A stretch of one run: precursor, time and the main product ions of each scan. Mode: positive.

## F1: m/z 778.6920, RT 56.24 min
#m/z abundance
284.963 7
410.199 8
481.228 11
493.382 33
504.948 8
507.256 100
509.605 15
519.257 20
521.258 71
533.419 28
535.407 45
546.335 10
549.409 25
563.291 8
577.535 17
605.553 7
611.955 10
678.975 32
688.834 10
704.049 8
732.022 19
734.622 9
743.216 8
759.876 10
760.702 7
761.322 20
769.551 6
775.500 10

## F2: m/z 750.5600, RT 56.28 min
#m/z abundance
226.917 7
286.167 5
326.083 5
386.000 5
390.142 52
503.533 11
584.035 90
584.925 28
589.952 15
607.167 7
615.333 5
633.206 14
660.368 19
663.122 30
664.176 29
665.250 5
673.917 5
683.043 13
684.750 7
686.707 21
690.285 10
696.583 6
701.721 14
703.790 100
704.460 66
705.279 49
731.933 38
732.873 35

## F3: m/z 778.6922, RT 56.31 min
#m/z abundance
299.201 6
446.703 5
481.506 11
493.079 15
504.818 6
505.331 10
507.232 100
519.573 10
521.263 59
524.919 8
533.248 31
535.236 59
541.968 5
546.041 9
561.032 11
563.263 14
577.232 14
626.194 6
657.273 6
661.116 9
679.448 9
719.528 5
731.958 10
732.789 22
742.135 21
746.044 5
760.908 24
761.478 17

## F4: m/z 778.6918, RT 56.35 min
#m/z abundance
267.049 8
306.797 5
309.944 5
324.749 12
410.862 5
477.472 6
481.455 6
493.198 25
504.773 12
507.311 100
519.412 14
521.206 50
522.799 7
533.498 6
535.144 81
549.331 18
562.279 5
563.471 11
568.256 17
577.457 15
679.356 9
693.634 5
726.500 16
729.884 7
732.207 7
733.287 8
758.952 6
760.716 12

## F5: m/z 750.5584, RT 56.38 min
#m/z abundance
364.130 15
390.147 36
548.041 16
562.169 31
563.373 14
584.039 38
585.048 13
589.794 16
607.296 17
620.213 19
632.699 15
648.121 14
662.789 12
663.541 11
672.871 12
681.917 12
687.205 25
689.779 20
694.041 26
703.856 100
705.029 53
711.780 15
714.997 26
716.279 15
729.948 13
732.249 51
733.097 61
740.443 24

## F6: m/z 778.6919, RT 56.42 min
#m/z abundance
222.808 8
387.212 6
390.442 8
412.782 9
414.796 8
430.083 19
467.386 7
491.043 6
505.260 23
507.356 83
521.287 61
534.788 10
535.343 100
549.310 23
563.507 24
567.982 31
583.965 12
589.528 7
610.199 6
625.667 5
655.370 6
661.238 18
679.102 28
731.961 8
740.374 5
742.066 32
760.664 22
761.300 8

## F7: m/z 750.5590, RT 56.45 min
#m/z abundance
292.114 14
298.789 11
364.325 36
387.250 21
389.980 32
432.879 13
445.917 8
473.333 8
492.035 18
506.417 9
524.049 15
562.284 19
567.333 8
584.139 83
603.454 17
614.703 11
633.279 17
647.375 14
651.448 18
652.542 12
669.283 12
690.747 26
703.651 84
704.204 100
705.495 31
706.165 26
732.015 30
732.962 39

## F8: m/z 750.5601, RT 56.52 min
#m/z abundance
309.778 15
390.167 100
392.168 22
416.792 13
436.135 12
466.335 20
485.949 11
509.500 7
524.090 21
560.114 12
584.095 35
596.417 7
613.792 13
650.709 22
663.445 13
669.341 29
673.285 23
687.309 18
697.954 15
703.758 63
704.358 14
705.349 17
706.289 10
714.786 12
722.091 32
729.370 15
732.974 20
743.583 8

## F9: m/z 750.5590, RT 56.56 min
#m/z abundance
349.710 17
361.118 15
390.225 100
392.116 48
493.450 13
506.530 15
518.250 9
524.119 12
544.287 14
562.207 14
584.168 25
607.446 17
621.471 14
663.610 23
679.555 24
681.833 12
687.250 10
703.831 88
704.877 13
705.393 97
708.166 23
709.347 38
713.796 17
715.484 33
718.281 19
722.377 30
732.117 52
733.376 47

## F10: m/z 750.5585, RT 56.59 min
#m/z abundance
312.215 9
359.296 11
387.447 11
390.038 54
392.088 9
398.458 10
486.454 11
528.371 12
535.789 14
546.706 8
569.914 17
584.133 38
597.234 19
620.288 9
635.862 21
662.860 9
679.368 11
680.786 9
688.700 9
690.120 13
691.448 9
697.083 6
703.987 100
704.848 31
714.383 14
731.441 13
732.130 53
732.677 19

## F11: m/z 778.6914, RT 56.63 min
#m/z abundance
387.119 11
446.869 12
493.082 12
495.217 23
505.147 14
521.217 57
533.380 20
535.366 100
561.622 14
563.720 13
567.906 21
576.466 10
582.292 13
617.457 10
624.972 10
678.195 10
679.287 36
697.546 10
698.915 32
714.903 18
715.576 24
728.350 20
731.752 22
732.801 13
741.929 19
743.241 23
761.086 21
768.282 18

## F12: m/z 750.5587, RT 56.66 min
#m/z abundance
390.042 12
424.965 8
492.917 6
523.856 7
533.250 5
557.862 13
561.833 6
575.048 10
583.041 7
584.116 24
603.448 12
614.750 5
624.630 7
638.113 9
662.488 15
664.454 7
703.982 54
706.671 18
712.708 8
714.530 8
715.712 10
718.625 12
722.867 11
724.872 7
732.297 100
733.067 16
739.965 8
741.950 9

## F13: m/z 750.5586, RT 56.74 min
#m/z abundance
291.867 11
309.288 10
363.083 6
390.126 62
439.500 6
449.000 7
483.167 6
522.467 10
524.107 11
562.786 9
583.994 100
584.946 19
597.271 9
609.000 5
618.032 12
649.708 10
662.365 10
663.217 8
669.042 11
671.083 5
687.535 15
693.443 12
700.750 8
703.885 29
715.000 5
721.333 6
732.457 36
733.016 16

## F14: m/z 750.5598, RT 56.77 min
#m/z abundance
361.103 22
390.112 27
391.999 17
462.917 5
479.833 5
494.992 21
522.833 23
547.917 5
562.031 24
564.000 5
574.954 19
576.583 8
584.100 100
584.964 10
615.380 16
618.374 11
619.221 13
620.827 25
621.500 5
626.333 8
641.124 11
682.715 11
686.877 19
693.167 8
703.955 41
704.782 10
707.205 10
708.917 5

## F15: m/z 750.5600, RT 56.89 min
#m/z abundance
228.034 21
259.000 9
362.369 16
390.170 22
392.128 11
432.693 17
491.370 21
508.378 21
522.458 25
561.924 61
574.307 16
584.064 23
604.865 25
620.425 41
629.203 13
635.701 15
651.451 64
660.134 13
661.830 20
662.690 12
668.502 39
692.784 16
703.490 41
704.075 100
705.035 44
721.969 36
731.623 36
732.454 81

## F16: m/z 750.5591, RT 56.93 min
#m/z abundance
309.199 18
339.037 10
349.205 11
407.193 13
432.043 10
451.427 38
463.023 15
546.370 10
553.461 13
562.074 22
563.370 14
568.201 9
584.193 46
609.368 13
617.534 9
628.723 12
649.452 8
650.546 10
665.043 16
677.114 11
687.186 15
689.877 12
703.326 26
703.951 58
713.715 10
715.118 11
732.351 100
733.051 44

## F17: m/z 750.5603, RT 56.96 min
#m/z abundance
329.250 7
339.068 22
350.996 14
361.208 20
390.256 23
513.133 11
522.596 34
536.031 11
536.833 7
546.047 9
562.537 14
575.133 19
583.881 59
584.593 34
597.542 13
607.374 8
635.000 5
650.913 20
662.961 23
669.250 7
687.667 8
690.326 28
703.968 23
704.616 10
705.134 13
709.446 13
715.389 44
732.182 100

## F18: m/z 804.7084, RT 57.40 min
#m/z abundance
401.040 6
485.294 8
488.992 12
493.952 6
505.348 9
519.377 28
524.042 17
528.300 5
533.321 58
545.387 18
547.387 25
548.840 20
561.334 38
575.617 9
587.134 8
589.541 5
601.380 6
650.630 5
669.099 7
682.361 6
686.200 7
758.411 23
770.307 23
772.348 11
773.622 13
786.003 30
786.878 100
793.212 7

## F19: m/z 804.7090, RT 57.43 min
#m/z abundance
354.975 10
400.858 16
415.173 16
507.072 12
533.011 25
533.624 20
535.240 15
545.253 12
547.337 25
561.289 35
575.475 24
588.961 10
617.547 10
646.307 19
672.532 14
705.171 12
719.117 9
726.658 14
735.643 17
745.720 20
757.792 38
760.966 12
769.696 12
770.514 42
785.516 15
786.193 52
786.947 100
787.608 11

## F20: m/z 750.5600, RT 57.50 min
#m/z abundance
275.290 13
415.915 17
431.208 17
517.959 14
522.280 13
524.320 49
548.055 12
568.208 29
583.541 20
584.210 10
585.047 9
585.775 15
590.119 12
609.750 9
619.705 11
638.281 13
666.446 15
668.664 23
669.914 21
703.284 39
704.029 81
705.054 47
714.396 29
715.572 28
729.960 9
732.062 100
732.627 14
733.430 32

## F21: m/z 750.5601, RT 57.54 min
#m/z abundance
305.130 13
339.366 15
359.121 15
379.126 12
390.219 14
424.168 29
451.374 16
524.149 28
561.885 14
568.210 12
583.859 88
584.363 22
621.374 42
638.871 32
643.882 25
651.033 23
655.785 20
664.973 50
681.945 20
690.632 14
703.859 100
704.669 45
708.785 13
713.949 49
715.446 59
731.965 18
732.591 42
733.558 51

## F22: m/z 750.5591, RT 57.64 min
#m/z abundance
273.179 43
390.191 47
468.054 16
570.250 10
583.964 35
614.550 20
620.635 15
633.133 20
651.378 14
663.194 37
680.783 17
686.113 15
687.194 17
689.784 14
690.787 16
691.370 12
703.716 95
704.721 50
706.889 16
708.212 15
711.921 24
714.005 46
715.705 13
729.832 18
731.784 36
732.378 100
733.367 50
741.333 10

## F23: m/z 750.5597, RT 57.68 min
#m/z abundance
305.296 12
348.284 18
389.805 26
418.035 18
476.287 12
508.519 22
523.868 16
562.000 7
568.187 29
569.250 7
577.417 8
584.206 100
585.114 17
619.620 18
628.996 16
651.302 51
662.944 41
681.584 17
682.712 14
691.274 21
703.910 75
705.206 13
707.138 18
714.866 15
729.035 15
732.321 52
733.375 16
738.697 27

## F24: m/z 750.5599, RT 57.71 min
#m/z abundance
299.711 9
390.209 9
392.417 8
411.374 14
416.458 14
453.123 11
509.372 14
536.750 7
549.203 17
562.086 26
568.195 37
578.613 24
584.046 27
636.206 21
647.955 18
650.879 12
660.421 22
663.175 34
684.127 14
687.503 44
688.443 14
703.804 100
705.033 24
707.132 11
711.870 15
715.221 13
726.880 24
732.568 50

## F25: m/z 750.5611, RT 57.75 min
#m/z abundance
308.875 10
360.033 16
368.694 16
390.198 12
392.153 21
436.788 10
463.883 12
509.623 13
561.994 49
584.135 87
588.953 17
615.090 40
620.430 28
633.129 16
633.790 16
646.875 15
663.199 20
669.673 50
703.038 16
704.006 100
705.571 25
714.628 13
718.208 16
722.471 20
729.724 24
732.056 26
732.586 31
733.286 12

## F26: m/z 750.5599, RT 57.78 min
#m/z abundance
328.954 8
356.153 26
387.129 8
430.952 16
432.257 10
433.083 6
434.797 9
451.175 7
503.291 8
566.417 4
570.283 7
579.083 5
580.957 6
584.142 100
595.917 5
607.250 7
611.875 11
626.449 7
635.167 4
650.543 9
651.462 7
658.710 9
663.349 57
690.233 15
703.935 86
705.305 30
730.917 6
732.985 14

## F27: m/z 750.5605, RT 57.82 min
#m/z abundance
218.876 14
317.282 24
323.209 18
390.136 58
392.290 38
432.121 19
524.269 16
528.876 17
584.211 64
603.202 14
606.345 25
628.917 12
644.155 14
651.240 22
663.296 23
673.205 11
682.534 13
690.219 41
690.964 13
703.286 12
704.021 100
704.833 11
705.438 36
711.980 29
715.262 22
732.454 16
733.287 18
741.454 12

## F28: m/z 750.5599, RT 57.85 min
#m/z abundance
392.206 14
416.367 13
432.921 11
523.902 14
545.880 10
547.711 15
583.850 50
584.416 16
630.935 33
633.297 16
657.750 9
660.708 11
662.537 9
664.884 9
669.209 18
676.164 16
682.954 24
690.135 10
695.465 10
703.889 90
706.590 19
713.784 11
715.056 10
731.619 25
732.727 100
733.287 12
735.630 13
748.612 11

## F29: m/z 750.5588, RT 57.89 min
#m/z abundance
240.876 8
290.915 10
311.281 9
377.210 7
390.334 15
392.042 10
416.667 6
417.319 14
430.960 11
468.865 9
562.274 36
565.384 7
584.130 12
594.167 6
595.278 9
601.120 12
602.997 18
629.705 27
649.083 6
651.402 14
687.486 11
690.298 10
703.836 100
705.146 14
715.030 17
721.583 7
732.422 12
732.976 31

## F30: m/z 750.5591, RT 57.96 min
#m/z abundance
247.217 13
291.250 14
292.206 16
390.199 40
392.333 8
404.260 19
431.045 15
494.466 10
495.128 25
511.952 10
536.750 7
561.633 14
582.655 29
584.116 55
589.953 11
591.034 9
606.451 11
621.123 13
653.948 12
662.866 25
664.628 18
665.375 12
691.867 10
703.745 100
705.555 29
714.871 22
732.592 77
733.281 10

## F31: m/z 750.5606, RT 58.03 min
#m/z abundance
283.034 12
302.250 8
302.833 8
354.205 10
361.111 24
389.453 11
390.023 70
392.250 7
466.135 12
494.480 31
522.295 24
562.088 100
568.280 15
583.286 21
583.963 11
655.792 9
663.328 28
664.870 12
669.618 13
674.318 41
686.000 8
704.173 49
705.018 32
705.702 23
715.361 24
717.543 15
726.877 26
732.426 86

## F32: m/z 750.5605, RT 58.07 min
#m/z abundance
270.120 15
361.298 9
390.040 19
494.386 27
512.382 36
550.372 10
553.126 9
562.158 24
577.463 12
583.994 49
602.130 9
608.872 10
614.716 9
621.135 16
633.297 14
639.647 28
652.305 12
653.215 9
665.371 13
685.531 13
686.897 24
704.001 100
705.505 26
715.341 15
732.227 79
732.775 64
733.506 39
740.865 17

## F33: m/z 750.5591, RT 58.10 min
#m/z abundance
305.113 11
359.037 9
364.236 13
451.214 12
454.754 16
494.556 60
522.463 8
526.041 9
544.547 16
562.323 11
582.622 12
584.076 42
615.124 10
617.201 11
621.198 10
641.364 10
643.040 10
649.908 17
651.593 17
653.025 11
687.170 50
691.292 10
692.012 28
703.968 40
705.321 41
715.163 19
731.805 11
732.579 100

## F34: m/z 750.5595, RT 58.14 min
#m/z abundance
292.205 7
390.298 9
494.262 35
497.217 9
508.917 5
522.583 5
525.250 5
562.277 11
568.417 6
584.097 69
607.217 11
615.274 14
617.065 42
621.167 7
629.631 11
635.917 5
650.900 17
663.167 5
687.151 19
689.749 7
691.635 24
703.283 12
704.024 25
705.159 63
713.914 26
715.617 10
731.912 20
732.605 100

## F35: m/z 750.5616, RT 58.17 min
#m/z abundance
303.129 6
364.111 8
390.118 11
431.804 9
439.286 7
451.378 7
468.204 15
482.953 8
494.434 32
522.518 10
524.327 10
531.455 9
562.142 61
584.121 100
584.879 10
587.701 10
638.294 6
655.962 7
663.282 12
669.361 8
686.923 12
703.919 28
705.464 8
715.202 10
726.790 7
729.552 9
732.488 65
733.636 10

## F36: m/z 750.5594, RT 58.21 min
#m/z abundance
313.000 4
390.272 17
432.979 12
451.250 12
476.331 8
494.384 53
508.529 6
511.965 6
520.204 5
521.962 7
524.038 5
561.709 6
568.143 12
569.275 8
584.308 12
597.380 6
605.223 10
634.034 5
649.333 4
652.333 4
663.279 5
691.196 14
693.557 7
703.834 75
708.500 4
714.157 19
715.716 10
732.468 100

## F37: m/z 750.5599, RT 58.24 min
#m/z abundance
266.033 12
297.953 10
390.289 42
424.367 18
430.827 16
492.821 10
493.911 45
494.416 100
508.365 21
522.288 71
522.797 13
524.043 12
563.943 20
584.188 45
589.213 17
621.382 13
633.175 22
650.892 19
663.108 34
682.193 11
686.364 14
687.415 23
704.008 86
705.356 29
718.524 12
730.137 18
732.491 95
741.328 21

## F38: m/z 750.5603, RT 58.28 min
#m/z abundance
291.272 19
320.949 9
366.121 14
378.787 12
390.252 13
392.283 13
432.464 7
494.362 100
519.293 9
522.610 40
540.645 22
561.923 26
579.204 7
583.992 43
640.121 8
643.035 9
650.913 18
687.328 10
690.084 13
690.623 6
692.024 7
703.855 95
704.536 8
710.949 14
713.836 9
731.830 16
732.441 94
733.293 34

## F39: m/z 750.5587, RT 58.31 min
#m/z abundance
245.034 6
390.152 26
392.265 13
417.115 7
434.043 10
469.049 6
494.472 76
507.203 6
512.195 15
522.515 41
562.046 9
579.276 8
584.076 11
584.621 6
607.199 7
651.138 7
659.453 13
660.043 8
662.192 9
665.462 13
685.216 7
687.451 8
703.164 6
703.980 47
714.862 7
731.864 7
732.369 100
733.013 29

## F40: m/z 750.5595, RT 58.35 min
#m/z abundance
219.970 6
361.033 8
387.166 10
390.089 21
392.045 7
494.427 100
522.373 13
524.277 12
537.331 11
568.218 33
584.126 30
586.694 8
593.207 6
633.079 11
650.302 6
666.079 10
679.025 7
686.324 10
699.624 8
703.463 6
704.090 35
704.782 8
705.286 7
713.970 17
727.361 8
732.527 46
733.487 20
740.130 12

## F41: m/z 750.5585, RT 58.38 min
#m/z abundance
318.957 6
390.161 16
414.753 8
416.927 8
419.056 5
447.043 4
472.200 8
494.396 40
509.452 6
511.212 5
522.389 33
546.374 9
562.041 8
565.247 5
579.118 5
584.161 14
615.199 7
620.955 5
656.708 6
663.271 28
664.714 4
672.000 3
686.377 8
703.707 71
716.667 3
724.667 3
731.805 7
732.484 100

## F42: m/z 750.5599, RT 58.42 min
#m/z abundance
281.103 12
361.148 10
364.243 9
390.138 8
392.093 8
493.509 6
494.400 20
522.245 8
524.064 12
546.031 8
562.308 19
584.013 55
590.132 9
617.216 11
628.818 13
645.954 6
651.038 8
657.534 7
663.131 6
677.586 13
690.803 9
692.611 11
697.169 11
704.033 39
713.997 9
715.581 11
732.297 100
742.375 6

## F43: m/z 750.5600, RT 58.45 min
#m/z abundance
316.034 8
339.193 9
358.953 6
364.336 14
390.246 22
417.217 7
456.413 10
479.334 17
482.289 8
483.294 7
487.704 9
494.363 53
512.504 6
522.453 64
562.221 7
584.093 25
614.665 13
650.894 18
663.335 11
669.118 6
677.290 9
687.234 11
690.371 7
703.367 7
703.914 50
705.367 8
729.668 7
732.419 100

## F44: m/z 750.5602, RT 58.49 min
#m/z abundance
361.260 28
444.792 11
473.121 8
494.289 28
522.708 16
524.053 9
525.040 8
540.218 12
546.130 9
547.956 9
555.371 18
562.074 16
575.452 8
576.867 8
583.983 87
609.205 12
617.381 9
663.231 18
669.328 20
679.333 17
690.968 23
700.866 21
703.935 50
704.471 37
705.197 17
713.882 9
732.516 100
733.409 21

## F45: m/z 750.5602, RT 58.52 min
#m/z abundance
363.870 8
390.108 30
396.875 5
433.114 9
449.250 4
512.029 11
522.144 16
524.048 24
546.046 9
562.215 9
584.047 6
604.250 3
607.371 9
608.333 4
644.866 8
663.620 6
686.781 9
687.417 3
688.424 14
694.083 3
703.858 71
704.500 3
705.416 13
708.707 7
711.917 3
731.720 7
732.358 100
733.083 4

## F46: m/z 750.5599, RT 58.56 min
#m/z abundance
283.200 18
350.043 9
389.967 24
402.957 12
463.870 15
493.866 11
494.445 69
508.007 9
512.154 16
522.504 77
523.878 12
540.327 19
546.446 10
562.008 43
566.545 20
575.047 10
584.081 100
615.234 24
646.952 12
649.240 19
656.461 13
682.043 10
687.119 17
704.038 74
705.159 10
707.695 12
730.580 24
732.408 89

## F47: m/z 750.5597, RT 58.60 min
#m/z abundance
284.207 8
348.944 14
392.095 26
443.290 9
484.167 6
493.285 10
494.414 18
496.369 8
498.298 15
522.504 19
524.041 9
546.292 10
556.000 7
568.122 9
584.458 15
585.000 7
589.888 11
599.829 11
633.283 10
669.378 8
682.948 10
687.153 29
703.881 100
704.957 27
705.621 7
709.700 12
714.200 13
732.629 65

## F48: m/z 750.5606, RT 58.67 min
#m/z abundance
288.957 7
416.781 12
490.866 7
494.435 26
522.289 18
523.957 16
540.428 12
562.516 17
567.301 10
568.869 11
584.132 33
585.118 7
590.298 7
604.867 9
628.659 7
633.282 10
647.869 7
650.117 7
669.698 14
685.997 12
687.136 18
691.576 26
703.994 66
713.684 12
714.380 16
732.526 100
733.552 7
740.287 8

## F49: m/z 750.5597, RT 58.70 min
#m/z abundance
352.294 21
364.175 12
390.242 49
433.500 11
476.750 10
494.326 50
512.295 15
522.776 37
577.917 11
584.111 64
594.036 28
596.622 13
623.290 19
638.131 28
643.934 20
663.161 20
668.500 10
681.864 14
692.456 17
703.799 91
704.958 15
705.536 33
714.694 59
718.587 49
720.250 10
722.375 14
732.307 100
733.250 10

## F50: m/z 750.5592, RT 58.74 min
#m/z abundance
362.779 12
390.371 16
494.449 47
503.222 12
505.946 11
522.539 50
524.340 34
572.953 13
574.950 36
584.004 73
590.332 19
599.959 13
631.447 15
651.543 11
652.615 14
668.191 13
669.440 33
677.127 11
687.015 31
703.506 13
704.081 87
705.132 17
708.872 15
711.881 12
714.294 15
732.246 100
732.899 76
741.454 21

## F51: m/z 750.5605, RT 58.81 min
#m/z abundance
261.756 33
353.787 18
359.202 20
390.053 21
415.869 15
417.121 16
522.048 17
522.609 20
531.051 16
540.287 16
542.120 18
562.054 100
575.534 15
584.154 55
584.952 17
596.364 17
598.209 15
614.877 25
633.001 32
639.372 24
644.224 20
691.775 18
703.925 43
705.035 16
708.208 23
712.294 16
732.683 33
733.949 18

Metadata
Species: Homo sapiens
Preparation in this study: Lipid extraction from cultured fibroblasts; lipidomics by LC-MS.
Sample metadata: material: fibroblast cells; treatment: mock infection
Data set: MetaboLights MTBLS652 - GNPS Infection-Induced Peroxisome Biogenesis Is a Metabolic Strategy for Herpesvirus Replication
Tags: GNPS Metabolomics MetaboLights
